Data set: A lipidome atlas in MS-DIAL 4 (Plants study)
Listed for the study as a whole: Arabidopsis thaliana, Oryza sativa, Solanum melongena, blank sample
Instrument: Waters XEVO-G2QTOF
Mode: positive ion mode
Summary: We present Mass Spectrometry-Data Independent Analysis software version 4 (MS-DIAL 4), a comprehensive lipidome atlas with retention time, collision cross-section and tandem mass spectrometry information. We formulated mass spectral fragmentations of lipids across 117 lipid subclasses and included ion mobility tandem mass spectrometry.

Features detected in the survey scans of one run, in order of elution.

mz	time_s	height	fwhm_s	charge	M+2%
111.095	853	3.6e2	1	-	-
144.981	853	7.2e2	3	-	-
391.283	853	4.0e2	5	-	-
146.982	854	2.9e2	2	-	-
216.035	854	2.9e2	2	-	-
144.986	854	5.1e2	2	-	-
171.136	854	4.9e2	2	-	-
318.134	854	4.8e2	3	-	-
129.102	855	7.4e2	5	-	-
139.045	855	7.2e2	2	-	-
391.288	855	4.4e2	2	-	-
118.089	856	4.2e2	3	-	-
391.279	856	8.2e2	2	-	-
144.983	856	5.8e2	3	-	-
171.133	857	5.4e2	3	-	-
199.003	857	4.0e2	3	-	-
129.105	857	3.8e2	3	-	-
146.980	857	5.1e2	2	-	-
234.047	858	3.1e2	1	-	-
258.121	858	3.4e2	2	-	-
111.091	858	2.8e2	5	-	-
391.279	859	3.7e2	2	-	-
128.109	859	3.1e2	1	-	-
171.150	860	8.8e2	8	-	-
114.090	860	3.8e2	2	-	-
228.196	860	3.0e2	4	-	-
139.042	860	3.1e2	5	-	-
139.045	861	4.6e2	3	-	-
215.022	862	3.6e2	3	-	-
172.151	862	3.1e2	3	-	-
172.957	863	2.9e2	2	-	-
391.288	863	4.2e2	2	-	-
155.980	864	3.5e2	2	-	-
155.969	864	3.4e2	2	-	-
139.048	865	6.2e2	2	-	-
228.192	866	8.1e2	1	-	-
225.191	866	4.3e2	1	-	-
171.146	867	8.4e2	2	-	-
157.132	867	3.0e2	3	-	-
182.991	867	4.5e2	2	-	-
391.278	867	4.4e2	4	-	-
258.118	867	3.3e2	2	-	-
